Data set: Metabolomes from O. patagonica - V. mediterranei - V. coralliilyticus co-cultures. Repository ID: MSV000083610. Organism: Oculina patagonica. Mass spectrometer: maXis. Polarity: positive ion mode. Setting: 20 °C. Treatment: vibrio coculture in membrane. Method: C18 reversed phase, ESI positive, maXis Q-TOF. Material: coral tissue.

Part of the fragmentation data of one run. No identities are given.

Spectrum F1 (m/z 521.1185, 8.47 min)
[225.043 (100.0)  299.058 (79.7)  281.054 (43.5)  207.031 (37.3)  223.057 (33.1)  226.043 (28.1)  227.039 (15.4)  300.064 (15.1)  224.063 (14.5)  265.027 (9.7)  283.044 (9.4)  282.057 (8.7)  416.029 (7.9)  361.204 (7.4)  344.972 (7.3)  301.044 (5.9)  149.046 (5.8)  208.032 (5.7)  167.055 (4.9)  209.018 (4.9)  205.988 (4.6)  182.139 (4.6)  372.161 (4.5)  281.108 (4.3)  297.070 (4.2)  305.121 (4.2)  305.144 (4.1)  299.120 (4.1)  285.007 (4.0)]

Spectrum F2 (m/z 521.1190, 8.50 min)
[281.049 (100.0)  299.062 (91.2)  225.040 (72.4)  223.062 (35.3)  301.057 (35.3)  300.075 (32.3)  326.979 (26.2)  282.055 (19.3)  156.087 (18.1)  207.028 (18.1)  221.085 (17.9)  326.957 (16.3)  474.311 (15.9)  362.194 (15.4)  227.021 (15.1)  360.020 (13.5)  148.060 (13.0)  305.123 (12.7)  227.055 (12.6)  247.989 (12.2)  159.953 (11.5)  190.908 (11.1)  415.027 (11.0)  108.082 (10.8)  239.093 (10.8)  421.841 (10.7)  302.060 (10.5)  402.949 (10.5)  226.048 (10.2)  281.014 (10.2)  361.203 (9.7)  263.825 (9.6)  409.818 (9.6)  283.038 (9.4)  405.953 (9.4)  151.021 (8.9)]

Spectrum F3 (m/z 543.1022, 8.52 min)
[283.037 (100.0)  225.032 (91.6)  223.057 (85.4)  283.076 (59.7)  302.038 (51.3)  227.047 (50.8)  207.020 (49.2)  299.061 (46.1)  186.884 (45.6)  347.961 (44.5)  242.073 (43.5)  342.025 (41.4)  357.116 (40.9)  301.056 (39.3)  283.256 (38.8)  420.019 (36.1)  276.950 (34.0)  265.071 (33.5)  326.773 (32.5)  417.013 (32.5)  271.305 (32.0)  344.955 (30.4)  184.882 (29.9)  495.820 (29.3)  238.230 (28.3)  449.262 (28.3)  281.047 (27.2)  241.068 (25.1)  442.808 (24.6)  227.165 (22.5)  326.969 (22.0)  533.001 (22.0)  223.780 (21.5)  284.061 (19.4)  149.866 (18.3)  399.129 (17.3)]

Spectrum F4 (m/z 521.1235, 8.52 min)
[299.064 (100.0)  225.043 (93.2)  281.053 (53.5)  223.065 (46.1)  207.027 (22.9)  149.042 (20.5)  167.052 (17.4)  300.063 (15.9)  226.036 (15.2)  224.062 (12.9)  415.044 (11.0)  301.058 (10.6)  227.026 (9.6)  227.048 (9.3)  418.997 (8.6)  147.061 (8.2)  283.046 (8.1)  221.084 (7.9)  282.054 (7.2)  344.981 (5.0)  297.054 (4.8)  417.037 (4.8)  167.087 (4.8)  208.035 (4.6)  327.967 (4.5)  265.016 (4.3)  359.031 (4.1)  328.971 (4.0)]

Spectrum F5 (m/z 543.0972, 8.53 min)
[299.058 (100.0)  228.054 (59.0)  225.063 (57.0)  207.040 (56.3)  284.297 (53.0)  302.063 (46.4)  226.035 (44.4)  283.058 (44.4)  135.095 (41.1)  232.989 (39.1)  442.251 (37.1)  526.383 (33.8)  284.060 (32.5)  312.300 (32.5)  311.299 (28.5)  417.057 (27.2)]

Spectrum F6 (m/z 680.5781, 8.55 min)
[680.586 (100.0)  191.173 (23.7)  213.106 (23.7)  299.263 (22.6)  256.179 (21.0)  396.308 (20.6)  243.147 (19.1)  678.570 (18.7)  400.211 (18.5)  151.150 (17.9)  107.087 (17.7)  196.868 (17.5)  338.995 (17.5)  190.898 (17.3)  513.331 (16.9)  339.245 (16.3)  410.138 (16.3)  283.190 (15.8)  370.330 (15.4)  510.765 (15.4)  181.155 (15.2)  340.259 (15.2)  335.335 (14.6)  184.881 (14.4)  310.064 (14.4)  144.102 (14.2)  315.181 (14.0)  141.016 (13.8)  148.011 (13.6)  161.019 (13.0)  483.148 (12.5)  125.093 (12.3)  332.297 (12.3)  384.277 (12.3)  334.234 (12.1)  423.233 (12.1)]

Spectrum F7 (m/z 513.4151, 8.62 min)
[513.421 (100.0)  104.108 (14.8)  128.029 (14.6)  345.137 (10.0)  342.105 (8.8)  123.086 (7.4)  471.087 (6.5)  190.911 (6.1)  184.065 (6.0)  250.151 (5.7)  511.345 (5.7)  469.317 (4.3)]

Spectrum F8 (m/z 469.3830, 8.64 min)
[469.382 (100.0)  282.973 (9.8)  134.991 (8.7)  339.870 (8.1)  155.016 (7.9)  290.035 (7.6)  284.819 (6.8)  427.219 (6.3)  381.973 (6.1)  396.197 (5.6)  371.160 (4.7)  366.800 (4.3)  423.031 (3.8)]

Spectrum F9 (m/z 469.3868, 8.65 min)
[469.390 (100.0)  270.242 (8.4)  299.170 (6.8)  409.040 (6.5)  449.173 (6.4)  279.279 (5.3)  410.267 (4.4)  417.215 (3.4)]

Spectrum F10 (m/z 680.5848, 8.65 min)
[680.590 (100.0)  678.568 (20.7)  678.417 (17.5)  237.207 (12.2)  678.632 (12.2)  339.250 (11.9)  109.100 (10.7)  368.268 (10.6)  508.490 (10.6)  563.494 (10.6)  402.206 (10.4)  246.126 (10.1)  190.902 (9.7)  373.205 (9.6)  565.267 (9.6)  148.003 (9.5)  192.118 (9.2)  219.215 (9.0)  209.014 (8.7)  195.178 (8.5)  163.148 (8.3)  295.190 (8.3)  188.155 (8.1)  511.157 (8.1)  237.061 (8.0)  305.177 (8.0)  396.173 (7.7)  340.246 (7.5)  477.278 (7.5)  149.131 (7.4)  136.116 (7.0)  386.248 (7.0)  677.613 (6.9)  312.228 (6.8)  153.124 (6.6)  400.223 (6.6)]

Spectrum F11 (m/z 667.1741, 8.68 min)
[359.027 (100.0)  341.020 (57.0)  355.069 (47.4)  225.042 (31.0)  285.009 (30.3)  299.059 (21.0)  360.029 (20.8)  221.087 (20.5)  343.007 (19.7)  239.095 (17.9)  342.022 (17.9)  429.082 (17.8)  361.024 (17.6)  149.044 (13.6)  281.054 (13.4)  431.085 (11.1)  266.994 (10.4)  223.063 (10.2)  167.057 (9.3)  240.096 (8.7)  357.062 (7.9)  227.018 (7.8)  162.020 (7.2)  400.996 (6.9)  168.060 (6.7)  147.060 (6.6)  184.068 (6.2)  622.028 (6.0)  474.995 (5.8)  300.054 (5.5)  301.057 (4.9)  358.955 (4.9)  148.000 (4.8)  287.002 (4.8)  430.077 (4.7)  324.985 (4.6)]

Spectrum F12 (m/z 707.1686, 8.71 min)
[707.171 (100.0)  357.070 (7.1)  356.061 (4.8)  285.016 (4.5)  281.047 (4.3)  225.061 (3.9)  301.064 (3.6)  267.996 (3.3)  355.071 (3.2)  358.072 (3.2)  342.021 (3.2)  299.064 (3.1)  360.036 (3.1)  287.012 (3.0)  341.018 (2.9)  286.019 (2.9)  150.042 (2.8)  433.092 (2.6)  283.051 (2.5)  361.026 (2.5)  359.026 (2.3)  269.002 (2.2)  207.036 (2.1)  223.072 (2.1)  188.045 (2.0)  373.097 (2.0)  184.076 (1.9)  432.088 (1.8)  282.051 (1.8)  417.038 (1.7)  224.067 (1.7)  149.042 (1.5)  270.989 (1.5)  429.090 (1.5)  300.070 (1.4)  288.009 (1.4)]

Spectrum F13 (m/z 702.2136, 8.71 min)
[355.067 (100.0)  299.063 (44.9)  285.008 (37.1)  356.068 (28.3)  359.028 (23.7)  225.045 (22.8)  360.025 (22.4)  267.000 (20.3)  341.017 (20.0)  371.096 (18.7)  281.050 (17.7)  223.057 (17.6)  357.064 (16.0)  429.086 (14.2)  300.059 (13.0)  207.028 (12.5)  342.024 (11.2)  167.054 (10.0)  343.015 (9.0)  297.080 (8.9)  287.006 (7.8)  224.069 (7.6)  358.070 (7.3)  267.997 (6.2)  286.004 (5.7)  361.017 (5.2)  374.079 (5.2)  445.111 (5.1)  268.984 (5.0)  282.058 (4.9)  372.113 (4.8)  149.049 (4.5)  283.051 (4.3)  163.915 (4.1)  446.121 (4.1)  188.043 (4.0)]

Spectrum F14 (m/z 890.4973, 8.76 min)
[305.977 (100.0)  890.507 (14.8)  888.619 (10.8)  184.084 (9.1)  788.562 (8.3)  244.918 (8.2)  549.308 (7.7)  307.086 (7.4)  679.428 (7.4)  468.991 (7.1)  644.507 (7.1)  714.453 (7.1)  384.745 (6.9)  784.929 (6.7)  156.959 (6.6)  887.595 (6.6)  888.486 (6.6)  245.170 (6.4)  319.254 (6.4)  283.976 (6.2)  472.151 (6.0)  745.460 (5.9)  474.213 (5.7)  603.498 (5.6)  589.266 (5.4)  638.311 (5.4)  190.887 (5.4)  749.242 (5.4)  563.336 (5.3)  535.985 (5.2)  620.305 (5.2)  246.912 (5.1)  795.396 (5.1)  703.324 (4.9)  289.971 (4.8)  530.152 (4.8)]

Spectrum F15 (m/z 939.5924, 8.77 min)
[184.070 (100.0)  190.871 (71.6)  206.125 (64.8)  192.889 (60.8)  474.120 (60.1)  583.250 (59.4)  671.201 (54.0)  147.986 (52.7)  633.942 (50.7)  418.178 (49.3)  937.636 (48.6)  325.017 (48.0)  775.542 (46.6)  372.251 (45.3)  622.027 (45.3)  661.401 (45.3)  287.023 (43.9)  528.305 (43.2)  632.232 (43.2)  774.510 (43.2)  317.902 (42.6)  754.537 (41.9)  503.675 (41.2)  620.359 (38.5)  363.786 (37.8)  219.174 (37.2)  638.311 (36.5)  363.839 (35.8)  565.238 (34.5)  620.205 (34.5)  569.103 (33.8)  704.011 (33.1)  244.057 (31.1)  714.505 (30.4)  880.053 (30.4)  662.419 (29.7)]

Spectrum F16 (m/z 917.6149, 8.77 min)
[471.238 (100.0)  527.298 (99.7)  415.176 (89.0)  305.980 (79.2)  528.303 (37.9)  675.357 (34.1)  472.246 (27.8)  149.061 (27.6)  416.173 (27.3)  581.235 (24.2)  259.161 (18.2)  267.117 (17.4)  637.319 (17.2)  213.110 (16.4)  323.192 (16.4)  97.097 (15.5)  583.368 (15.5)  107.050 (14.7)  619.311 (14.5)  417.157 (13.9)  340.761 (13.7)  421.390 (13.4)  638.312 (13.3)  504.359 (12.6)  913.558 (12.6)  698.984 (12.5)  731.438 (12.5)  387.086 (12.2)  620.306 (12.0)  563.229 (11.8)  732.431 (11.7)  839.032 (11.7)  284.805 (11.4)  563.450 (11.2)  371.238 (10.9)  528.378 (10.9)]

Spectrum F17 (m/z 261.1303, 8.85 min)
[261.131 (100.0)  167.184 (15.3)  175.075 (8.2)  199.844 (7.8)]

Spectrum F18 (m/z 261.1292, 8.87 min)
[261.133 (100.0)  232.134 (13.7)  167.068 (10.4)  203.053 (9.4)  202.102 (8.3)  203.885 (6.9)]

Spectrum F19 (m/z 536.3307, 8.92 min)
[365.162 (100.0)  309.102 (97.4)  253.041 (59.1)  310.099 (24.2)  281.124 (23.3)  366.180 (23.1)  408.784 (22.9)  282.275 (22.0)  421.224 (18.0)  471.748 (16.5)  343.749 (16.1)  321.121 (15.9)  254.039 (15.7)  291.801 (15.7)  271.243 (15.5)  309.307 (15.3)  366.154 (13.6)  381.807 (13.5)  326.823 (12.3)  181.947 (11.9)  199.010 (11.7)  238.145 (11.6)  316.796 (11.4)  422.280 (10.8)  284.821 (10.4)  413.257 (9.9)  334.779 (9.7)  365.754 (9.7)  262.245 (9.3)  419.238 (9.1)  497.285 (8.9)  422.228 (8.7)  321.192 (8.5)  400.186 (8.3)  453.795 (8.3)  451.785 (8.0)]

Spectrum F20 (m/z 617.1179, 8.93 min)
[617.121 (100.0)  300.064 (6.3)  299.060 (3.2)  223.066 (3.0)  227.034 (2.6)  285.015 (2.3)  302.057 (2.2)  225.055 (2.1)  283.051 (1.9)  358.060 (1.8)  281.049 (1.8)  304.048 (1.8)  213.085 (1.7)  357.066 (1.7)  269.067 (1.5)  170.113 (1.5)  477.971 (1.5)  607.996 (1.4)  303.067 (1.3)  226.051 (1.3)  207.025 (1.3)  352.262 (1.3)  282.055 (1.2)  355.077 (1.2)  305.000 (1.1)  553.028 (1.1)  478.991 (1.1)  301.059 (1.1)  311.950 (1.1)  299.145 (1.1)  394.094 (1.1)  109.098 (1.1)  224.064 (1.1)  610.121 (1.1)  248.943 (1.0)  333.056 (1.0)]

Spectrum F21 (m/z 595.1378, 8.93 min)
[299.061 (100.0)  355.070 (72.7)  281.051 (61.0)  300.061 (47.2)  225.043 (38.3)  223.063 (36.9)  285.007 (23.8)  356.071 (22.5)  282.054 (18.5)  207.036 (17.2)  266.992 (13.0)  301.058 (12.6)  283.042 (12.5)  208.032 (11.9)  227.039 (11.9)  224.061 (11.5)  297.081 (11.0)  226.044 (9.7)  265.019 (8.8)  339.036 (7.8)  400.977 (7.5)  373.073 (6.8)  284.055 (6.7)  102.954 (6.3)  209.015 (5.5)  399.000 (5.5)  150.046 (5.5)  357.070 (5.1)  400.884 (4.9)  170.046 (4.8)  189.109 (4.8)  149.052 (4.6)  286.996 (4.5)  133.084 (4.3)  190.904 (4.3)  165.071 (4.2)]

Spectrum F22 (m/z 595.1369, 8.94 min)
[299.065 (100.0)  355.071 (92.0)  225.042 (84.4)  223.064 (79.1)  281.053 (54.2)  285.010 (32.1)  356.067 (29.3)  301.061 (27.0)  282.054 (25.7)  357.062 (24.6)  207.037 (23.7)  266.999 (19.4)  300.058 (15.8)  224.065 (14.4)  297.080 (12.3)  286.015 (11.2)  149.044 (10.5)  281.015 (10.2)  221.084 (9.1)  303.012 (7.7)  209.005 (7.6)  227.023 (7.2)  283.054 (7.2)  268.999 (6.9)  226.047 (6.5)  284.022 (6.2)  225.106 (5.3)  356.115 (5.1)  399.061 (5.0)  268.001 (4.9)  208.028 (4.6)  240.272 (4.6)  265.034 (4.3)  283.019 (4.1)  283.866 (4.1)  327.349 (4.1)]

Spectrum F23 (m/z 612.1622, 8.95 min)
[223.061 (100.0)  299.058 (84.6)  355.068 (67.6)  281.050 (65.0)  225.044 (63.1)  356.065 (40.6)  300.061 (27.4)  282.052 (24.6)  285.013 (23.2)  301.058 (14.3)  357.067 (14.1)  224.065 (13.9)  207.028 (10.9)  297.076 (9.8)  226.037 (9.3)  227.032 (8.3)  284.054 (7.6)  221.082 (5.9)  372.098 (5.2)  269.952 (4.9)  209.100 (4.8)  341.006 (4.8)  207.057 (4.8)  305.882 (4.8)  178.959 (4.6)  283.043 (4.6)  371.096 (4.5)  239.090 (4.4)  344.992 (4.3)  115.087 (4.2)  339.028 (4.2)  255.154 (4.2)]

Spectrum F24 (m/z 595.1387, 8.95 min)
[299.060 (100.0)  225.039 (61.0)  281.051 (60.2)  223.061 (59.1)  355.071 (55.1)  285.007 (29.0)  356.074 (24.4)  300.063 (21.2)  226.042 (20.3)  224.065 (17.2)  282.051 (15.8)  266.999 (15.5)  268.992 (11.0)  301.053 (10.9)  283.050 (10.4)  302.048 (9.3)  207.032 (8.1)  286.006 (6.7)  227.033 (6.2)  265.009 (5.5)  357.065 (5.3)  429.278 (5.1)  187.029 (4.9)  297.080 (4.5)  284.068 (4.4)  303.018 (4.4)  228.025 (4.3)  184.073 (4.3)  267.109 (4.1)  225.005 (4.1)]

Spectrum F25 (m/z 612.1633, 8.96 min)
[299.058 (100.0)  223.065 (80.4)  355.068 (74.4)  281.048 (43.9)  225.042 (34.3)  226.041 (20.9)  301.059 (20.4)  283.043 (17.0)  282.049 (16.1)  356.068 (14.4)  357.073 (14.3)  300.059 (13.6)  224.065 (13.4)  286.012 (11.6)  266.985 (10.4)  297.081 (9.1)  227.026 (8.9)  287.009 (8.8)  149.066 (8.1)  149.090 (7.8)  190.903 (7.5)  253.136 (7.1)  284.995 (7.1)  285.030 (7.0)  368.064 (7.0)  281.996 (6.8)  299.104 (6.2)  366.291 (6.2)  442.244 (6.2)  207.032 (5.6)  265.030 (5.5)  207.996 (5.4)  279.143 (5.3)  367.263 (5.3)  223.109 (4.8)  355.123 (4.8)]

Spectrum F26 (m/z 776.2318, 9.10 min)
[355.069 (100.0)  299.061 (42.6)  359.028 (30.5)  356.068 (28.3)  223.064 (25.7)  371.097 (23.2)  360.029 (20.0)  285.009 (18.1)  341.023 (18.0)  357.066 (17.7)  429.090 (17.2)  225.043 (13.5)  301.055 (12.4)  430.092 (11.6)  281.051 (10.7)  266.999 (9.1)  300.066 (8.0)  196.078 (7.9)  221.080 (7.8)  372.108 (7.7)  415.032 (7.6)  167.053 (6.0)  302.063 (5.8)  343.013 (5.6)  297.084 (4.9)  267.995 (4.7)  286.012 (4.6)  446.120 (4.6)  342.014 (4.4)  445.118 (4.4)  169.059 (4.3)]

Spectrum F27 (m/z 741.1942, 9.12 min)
[299.062 (100.0)  300.063 (94.7)  341.011 (89.3)  355.071 (81.7)  167.054 (80.2)  281.050 (70.6)  359.030 (68.6)  415.036 (63.1)  225.039 (50.6)  147.072 (36.8)  429.079 (36.1)  221.087 (35.6)  239.094 (33.9)  149.041 (31.8)  285.006 (29.4)  344.989 (27.8)  416.032 (24.5)  344.969 (24.0)  458.256 (23.4)  417.033 (22.7)  342.032 (22.3)  356.065 (20.9)  295.095 (20.5)  326.973 (20.5)  208.957 (19.8)  324.984 (19.8)  400.976 (19.6)  237.059 (19.4)  348.290 (19.2)  407.222 (18.7)  282.072 (17.8)  222.080 (17.4)  363.024 (16.7)  302.050 (16.5)  169.043 (16.1)  300.178 (16.0)]

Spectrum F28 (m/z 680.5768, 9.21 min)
[680.582 (100.0)  181.949 (36.5)  677.425 (26.7)  137.131 (23.1)  353.220 (22.5)  400.223 (22.1)  284.808 (21.4)  153.129 (19.8)  513.229 (18.5)  678.143 (18.5)  168.918 (17.2)  678.591 (16.6)  144.106 (16.0)  390.261 (16.0)  633.417 (14.7)  219.209 (14.5)  280.273 (14.5)  353.130 (14.1)  568.403 (14.1)  340.260 (13.7)  465.217 (13.4)  312.833 (13.0)  391.935 (12.4)  677.112 (11.8)  335.984 (11.1)  285.799 (10.3)  209.074 (10.1)  220.216 (9.9)  515.435 (9.0)  372.181 (8.6)  496.334 (8.4)  591.349 (7.8)  677.072 (7.8)  678.552 (7.4)  677.341 (7.1)  318.849 (6.9)]

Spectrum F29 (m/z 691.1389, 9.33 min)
[691.140 (100.0)  223.062 (7.8)  357.070 (7.2)  299.061 (6.9)  301.057 (5.8)  431.087 (5.7)  225.057 (5.1)  356.076 (4.5)  287.012 (4.3)  355.066 (3.8)  361.035 (3.6)  283.050 (3.2)  281.057 (3.1)  224.069 (3.0)  190.898 (2.9)  432.092 (2.9)  209.021 (2.9)  207.030 (2.6)  148.009 (2.5)  521.384 (2.5)  352.035 (2.4)  231.010 (2.3)  358.064 (2.2)  634.697 (2.2)  300.084 (2.2)  188.909 (2.1)  481.186 (2.1)  226.042 (2.0)  523.181 (2.0)  345.165 (1.9)  300.054 (1.9)  362.038 (1.9)  430.069 (1.9)  176.010 (1.8)  149.095 (1.8)  631.176 (1.8)]

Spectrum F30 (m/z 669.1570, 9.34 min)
[355.068 (100.0)  357.065 (37.0)  299.061 (36.0)  281.048 (33.3)  285.003 (30.1)  341.021 (23.7)  223.062 (20.6)  356.073 (19.0)  286.008 (18.6)  359.030 (18.6)  373.082 (16.1)  225.052 (13.1)  431.079 (12.0)  148.004 (11.9)  300.058 (11.9)  282.045 (11.8)  267.997 (10.6)  268.977 (9.1)  355.119 (8.4)  267.005 (8.1)  503.419 (7.8)  207.033 (7.7)  640.888 (7.7)  372.090 (7.6)  371.086 (7.4)  195.070 (7.2)  125.084 (7.1)  298.124 (7.1)  263.248 (7.0)  137.131 (6.6)  224.058 (6.5)  384.977 (6.5)  227.048 (6.0)  513.173 (6.0)  297.061 (6.0)  283.042 (5.8)]
